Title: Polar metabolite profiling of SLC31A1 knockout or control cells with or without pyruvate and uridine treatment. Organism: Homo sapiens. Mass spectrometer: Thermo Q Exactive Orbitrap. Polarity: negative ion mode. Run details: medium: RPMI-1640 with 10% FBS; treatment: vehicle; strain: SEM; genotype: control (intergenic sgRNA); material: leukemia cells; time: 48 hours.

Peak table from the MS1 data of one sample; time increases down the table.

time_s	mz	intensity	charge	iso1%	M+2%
507	168.013	1.1e6	-	-	-
507	369.086	6.6e5	1	7	-
507	135.035	4.2e5	-	-	-
507	353.054	4.1e5	-	-	-
507	255.992	3.6e5	-	-	-
507	248.974	3.4e5	-	-	-
507	88.988	3.4e5	-	-	-
507	383.065	3.1e5	1	27	-
507	343.034	2.4e5	1	24	-
507	196.055	2.3e5	-	-	-
507	135.072	2.0e5	-	-	-
507	402.014	1.9e5	-	-	-
507	215.056	1.8e5	-	-	-
507	368.090	1.7e5	-	-	-
507	98.025	1.7e5	-	-	-
507	199.991	1.6e5	-	-	-
507	198.986	1.3e5	-	-	-
507	355.034	1.3e5	-	-	-
507	158.994	1.2e5	-	-	-
507	375.058	1.2e5	-	-	-
507	238.065	1.1e5	-	-	-
507	353.090	1.1e5	-	-	-
507	305.016	1.1e5	-	-	-
507	289.057	1.0e5	-	-	-
507	325.024	9.5e4	-	-	-
507	513.089	9.1e4	-	-	-
507	607.940	8.6e4	-	-	-
507	469.102	8.6e4	-	-	-
507	230.986	8.6e4	-	-	-
507	269.030	8.5e4	-	-	-
507	330.048	7.5e4	-	-	-
507	315.057	7.5e4	-	-	-
508	329.073	3.3e5	1	20	-
508	373.045	1.9e5	1	39	-
508	118.051	8.6e5	-	-	-
508	85.029	6.0e5	-	-	-
508	357.068	4.8e5	-	-	-
508	353.071	4.4e5	1	11	-
508	193.036	3.1e5	-	-	-
508	123.061	2.4e5	-	-	-
508	72.993	2.2e5	-	-	-
508	187.023	2.1e5	-	-	-
508	233.067	1.8e5	-	-	-
508	147.021	1.4e5	-	-	-
508	411.098	1.4e5	-	-	-
508	395.046	1.1e5	-	-	-
508	267.061	9.6e4	-	-	-
508	294.084	9.4e4	-	-	-
508	371.029	9.0e4	-	-	-
508	369.046	8.5e4	-	-	-
508	371.047	8.4e4	-	-	-
508	100.012	8.2e4	-	-	-
508	521.115	7.3e4	-	-	-
508	371.064	7.2e4	-	-	-
508	381.031	7.1e4	-	-	-
509	339.118	8.0e4	-	-	-
510	334.047	1.3e6	-	-	-
510	363.038	9.0e5	-	-	-
510	145.061	4.7e5	-	-	-
510	362.042	2.6e5	-	-	-
510	141.019	2.4e5	-	-	-
510	380.065	2.1e5	-	-	-
510	381.049	1.9e5	-	-	-
510	263.089	1.8e5	-	-	-
510	207.051	1.7e5	-	-	-
510	222.999	1.6e5	-	-	-
510	237.125	1.3e5	-	-	-
510	345.067	1.1e5	-	-	-
510	241.036	1.1e5	-	-	-
510	319.080	1.1e5	-	-	-
510	258.985	1.0e5	-	-	-
510	304.068	9.5e4	-	-	-
510	431.064	9.4e4	-	-	-
510	106.023	9.0e4	-	-	-
510	377.053	8.4e4	-	-	-
511	291.072	7.6e5	-	-	-
511	154.062	5.5e5	-	-	-
511	331.088	3.4e5	-	-	-
511	333.046	3.0e5	-	-	-
511	165.052	2.4e5	-	-	-
511	122.991	2.1e5	-	-	-
511	74.025	1.9e5	-	-	-
511	145.024	1.9e5	-	-	-
511	146.025	1.7e5	-	-	-
511	221.031	1.6e5	-	-	-
511	319.031	1.3e5	-	-	-
511	383.986	1.2e5	-	-	-
511	246.062	8.5e4	-	-	-
511	519.102	8.5e4	-	-	-
511	418.069	8.0e4	-	-	-
513	269.014	2.6e5	-	-	-
513	333.084	1.0e5	-	-	-
513	183.007	8.6e4	-	-	-
513	451.093	8.4e4	-	-	-
513	469.083	8.2e4	-	-	-
514	145.009	9.9e5	-	-	-
514	165.034	9.0e5	-	-	-
514	163.074	6.9e5	-	-	-
514	439.149	6.7e5	1	20	-
514	144.969	4.6e5	-	-	-
514	246.034	2.6e5	-	-	-
514	126.020	1.8e5	-	-	-
514	438.094	1.1e5	-	-	-
514	153.990	1.0e5	-	-	-
514	149.046	1.0e5	-	-	-
514	88.012	1.0e5	-	-	-
514	229.987	8.5e4	-	-	-
514	503.104	7.0e4	-	-	-
516	461.075	5.8e5	-	-	-
516	364.057	5.8e5	-	-	-
516	383.047	4.5e5	1	12	-
516	439.091	3.6e5	1	21	-
516	419.064	2.8e5	1	23	-
516	422.144	2.7e5	1	20	-
516	381.085	2.4e5	-	-	-
516	127.040	1.5e5	-	-	-
516	144.996	1.4e5	-	-	-
516	448.123	1.2e5	-	-	-
516	379.051	1.1e5	-	-	-
516	401.057	1.0e5	-	-	-
516	166.999	9.8e4	-	-	-
516	402.118	9.6e4	-	-	-
516	183.030	9.5e4	-	-	-
516	319.100	8.8e4	-	-	-
516	609.115	8.5e4	-	-	-
516	395.064	7.2e4	-	-	-
516	408.086	7.0e4	-	-	-
516	389.053	7.0e4	-	-	-
517	369.004	1.8e5	-	-	-
517	171.007	1.2e6	-	-	-
517	145.061	3.7e5	-	-	-
517	263.002	1.5e5	-	-	-
517	294.070	1.4e5	-	-	-
517	102.028	1.2e5	-	-	-
517	163.061	1.2e5	-	-	-
517	112.004	1.1e5	-	-	-
518	318.097	7.4e5	-	-	-
518	242.080	5.1e5	1	15	-
518	664.120	4.3e5	1	30	8
518	319.049	8.6e5	-	-	-
518	353.993	6.4e5	-	-	-
518	292.073	4.1e5	-	-	-
518	256.096	3.7e5	-	-	-
518	266.060	3.5e5	-	-	-
518	165.020	2.6e5	-	-	-
518	197.022	2.6e5	-	-	-
518	193.024	2.6e5	-	-	-
518	91.022	2.5e5	-	-	-
518	223.046	2.5e5	-	-	-
518	460.078	2.0e5	-	-	-
518	73.029	1.9e5	-	-	-
518	151.051	1.6e5	-	-	-
518	137.036	1.6e5	-	-	-
518	381.049	1.4e5	-	-	-
518	278.999	1.3e5	-	-	-
518	408.060	1.3e5	-	-	-
518	145.051	1.2e5	-	-	-
518	146.025	1.1e5	-	-	-
518	462.078	1.0e5	1	22	14
518	317.033	9.9e4	-	-	-
518	407.064	9.4e4	-	-	-
518	379.070	9.4e4	-	-	-
518	379.032	8.8e4	-	-	-
518	406.069	8.6e4	-	-	-
518	382.064	8.5e4	-	-	-
518	417.048	8.1e4	-	-	-
518	377.053	7.9e4	-	-	-
518	226.049	7.7e4	-	-	-
518	361.042	7.4e4	-	-	-
518	465.069	7.2e4	-	-	-
520	192.023	8.6e5	-	-	-
520	348.063	7.4e5	-	-	-
520	363.057	4.7e5	-	-	-
520	88.988	4.5e5	-	-	-
520	318.052	2.4e5	-	-	-
520	321.081	2.2e5	-	-	-
520	389.034	1.3e5	-	-	-
520	232.984	1.3e5	-	-	-
520	393.069	1.3e5	-	-	-
520	413.095	1.2e5	-	-	-
520	283.068	1.1e5	-	-	-
520	248.050	1.0e5	-	-	-
520	457.089	8.4e4	-	-	-
520	471.100	8.1e4	-	-	-
520	227.202	7.9e4	-	-	-
521	347.044	6.9e5	-	-	-
521	449.075	3.5e5	1	20	-
521	608.161	5.1e5	-	-	-
521	489.068	3.1e5	-	-	-
521	95.980	2.8e5	-	-	-
521	523.074	2.1e5	-	-	-
521	331.050	2.0e5	-	-	-
521	477.069	1.9e5	-	-	-
521	391.053	1.6e5	-	-	-
521	354.996	1.3e5	-	-	-
521	479.086	1.2e5	-	-	-
521	283.046	1.1e5	-	-	-
523	432.128	9.2e5	1	31	3
523	421.062	4.6e5	-	-	-
523	343.043	2.8e5	-	-	-
523	361.023	2.4e5	-	-	-
523	429.049	2.0e5	1	12	-
523	381.983	1.8e5	1	12	-
524	609.167	1.3e5	1	22	-
524	557.144	1.1e5	-	-	-
524	392.053	7.9e4	-	-	-
524	253.002	6.5e5	-	-	-
524	322.022	6.4e5	-	-	-
524	218.031	5.3e5	-	-	-
524	340.061	5.2e5	-	-	-
524	376.042	3.5e5	-	-	-
524	127.999	2.8e5	-	-	-
524	223.046	2.7e5	-	-	-
524	342.077	2.6e5	-	-	-
524	289.057	2.5e5	-	-	-
524	371.084	2.2e5	-	-	-
524	343.078	2.2e5	-	-	-
524	381.110	2.2e5	-	-	-
526	126.003	4.8e5	-	-	-
526	263.041	4.3e5	-	-	-
526	175.966	4.3e5	-	-	-
527	86.001	1.4e6	-	-	-
527	389.013	9.3e5	-	-	-
527	365.037	7.5e5	1	3	-
527	350.049	4.2e5	-	-	-
527	88.012	4.2e5	-	-	-
527	262.066	3.6e5	-	-	-
527	271.004	3.6e5	-	-	-
527	456.087	3.6e5	-	-	-
527	407.013	2.6e5	-	-	-
529	375.003	7.8e5	1	16	-
529	72.993	4.0e5	-	-	-
529	95.014	3.6e5	-	-	-
529	233.031	3.5e5	-	-	-
529	619.100	2.9e5	-	-	-
529	361.023	2.7e5	-	-	-
529	451.071	2.2e5	-	-	-
530	380.986	5.7e5	-	-	-
530	382.966	2.9e5	-	-	-
531	440.106	1.3e5	-	-	-
532	76.970	5.4e5	-	-	-
532	362.037	3.8e5	-	-	-
532	291.085	3.6e5	-	-	-
532	437.021	2.1e5	-	-	-
533	693.124	1.1e5	1	39	-
533	73.029	7.8e5	-	-	-
533	182.010	7.4e5	-	-	-
533	157.014	7.2e5	-	-	-
533	471.071	7.1e5	-	-	-
533	334.077	5.9e5	-	-	-
533	549.058	4.1e5	-	-	-
533	304.061	3.0e5	-	-	-
534	544.070	1.6e5	-	-	-
535	131.035	1.1e6	-	-	-
535	175.315	8.2e5	-	-	-
535	272.089	8.1e5	-	-	-
535	264.073	3.7e5	1	4	-
535	88.012	3.4e5	-	-	-
535	333.068	3.1e5	-	-	-
535	366.069	2.8e5	-	-	-
535	381.982	2.6e5	-	-	-
535	349.079	2.6e5	-	-	-
536	678.141	1.1e5	-	-	-
536	393.014	3.5e5	-	-	-
536	322.981	3.3e5	-	-	-
536	309.082	2.8e5	-	-	-
536	390.017	2.6e5	-	-	-
536	555.121	2.4e5	-	-	-
536	335.079	2.3e5	-	-	-
536	563.988	2.2e5	-	-	-
538	83.014	1.4e6	-	-	-
538	570.999	1.4e6	-	-	-
538	291.085	3.9e5	-	-	-
538	319.048	3.4e5	-	-	-
538	260.993	3.3e5	-	-	-
538	351.093	3.3e5	-	-	-
538	381.049	3.1e5	-	-	-
538	363.038	3.0e5	-	-	-
538	354.065	2.6e5	-	-	-
538	345.084	2.5e5	-	-	-
539	130.015	4.6e5	-	-	-
539	535.075	3.1e5	-	-	-
539	95.980	2.8e5	-	-	-
539	333.047	2.3e5	-	-	-
539	361.078	2.3e5	-	-	-
541	155.000	1.1e6	-	-	-
541	838.142	1.0e6	-	-	-
541	379.089	7.2e5	-	-	-
541	423.079	6.1e5	-	-	-
541	662.104	5.0e5	1	35	-
541	369.056	4.0e5	-	-	-
541	234.992	3.7e5	-	-	-
541	337.078	3.7e5	-	-	-
541	394.064	2.1e5	-	-	-
541	393.094	2.1e5	-	-	-
541	663.157	1.9e5	-	-	-
541	550.061	1.9e5	-	-	-
541	350.064	1.7e5	-	-	-
542	575.109	7.6e4	1	25	-
542	506.086	7.4e4	-	-	-
542	508.084	7.2e4	-	-	-
542	121.030	5.7e5	-	-	-
542	229.987	3.7e5	-	-	-
542	540.053	2.7e5	1	11	-
542	253.057	2.0e5	-	-	-
542	299.100	2.0e5	-	-	-
544	345.058	1.0e6	-	-	-
544	201.021	5.6e5	-	-	-
544	213.982	5.1e5	-	-	-
544	261.073	4.5e5	-	-	-
544	379.069	4.4e5	1	6	-
544	371.084	3.7e5	-	-	-
544	153.019	3.0e5	-	-	-
544	274.057	2.3e5	-	-	-
544	458.040	2.0e5	-	-	-
544	479.085	1.5e5	-	-	-
544	329.051	1.4e5	-	-	-
545	182.010	1.2e6	-	-	-
545	278.060	1.1e6	-	-	-
545	229.977	9.3e5	-	-	-
545	507.080	5.4e5	-	-	-
545	161.046	4.8e5	-	-	-
545	441.089	4.7e5	-	-	-
545	113.036	4.7e5	-	-	-
545	425.094	4.6e5	-	-	-
545	291.036	4.4e5	-	-	-
545	301.057	4.3e5	-	-	-
545	283.265	3.6e5	-	-	-
545	392.092	3.6e5	-	-	-
545	339.960	2.1e5	-	-	-
545	279.072	1.5e5	-	-	-
545	402.048	1.2e5	-	-	-
545	493.063	1.2e5	-	-	-
547	175.010	1.3e6	-	-	-
547	175.043	1.1e6	-	-	-
547	364.991	1.1e6	-	-	-
547	573.032	8.6e5	1	18	8
547	571.054	7.0e5	-	-	-
547	396.999	6.9e5	1	29	-
547	229.986	6.8e5	-	-	-
547	138.002	6.5e5	-	-	-
547	319.048	5.0e5	-	-	-
547	181.992	4.9e5	-	-	-
547	295.067	4.8e5	-	-	-
547	232.983	4.6e5	-	-	-
547	276.987	4.5e5	-	-	-
547	275.013	4.4e5	-	-	-
547	362.993	3.8e5	-	-	-
547	166.044	3.7e5	-	-	-
547	211.025	3.6e5	-	-	-
547	389.034	3.3e5	-	-	-
547	350.975	3.0e5	-	-	-
547	322.021	2.8e5	-	-	-
547	260.993	2.6e5	-	-	-
547	311.062	2.5e5	-	-	-
547	327.034	2.4e5	-	-	-
547	223.046	2.4e5	-	-	-
547	381.068	2.3e5	-	-	-
547	246.034	1.8e5	-	-	-
547	330.980	1.6e5	-	-	-
547	431.066	1.5e5	-	-	-
547	276.073	1.4e5	-	-	-
547	322.079	1.3e5	-	-	-
548	175.002	1.2e6	-	-	-
548	175.050	1.1e6	-	-	-
548	347.043	8.9e5	-	-	-
548	334.047	7.7e5	-	-	-
548	188.056	6.8e5	-	-	-
548	309.019	6.3e5	-	-	-
548	363.038	5.2e5	-	-	-
548	219.051	5.1e5	-	-	-
548	376.042	3.2e5	-	-	-
548	381.049	2.9e5	-	-	-
548	133.014	2.6e5	-	-	-
548	389.073	2.4e5	-	-	-
548	365.055	1.9e5	-	-	-
548	523.074	1.8e5	-	-	-
548	233.030	1.7e5	-	-	-
548	362.042	1.7e5	-	-	-
548	463.110	1.6e5	-	-	-
548	417.067	1.6e5	-	-	-
548	431.095	1.3e5	-	-	-
548	318.097	1.3e5	-	-	-
548	378.074	1.1e5	-	-	-
550	393.049	1.1e6	-	-	-
550	461.075	1.1e6	1	20	4
550	293.052	6.2e5	-	-	-
550	169.015	5.7e5	-	-	-
550	292.068	4.9e5	-	-	-
550	287.041	4.1e5	-	-	-
550	392.052	3.4e5	-	-	-
550	279.939	3.2e5	-	-	-
550	95.980	3.1e5	-	-	-
550	174.976	3.0e5	-	-	-
550	460.079	3.0e5	-	-	-
550	327.049	2.9e5	-	-	-
550	322.050	2.5e5	-	-	-
550	266.060	1.9e5	-	-	-
550	285.025	1.8e5	-	-	-
550	407.065	1.7e5	-	-	-
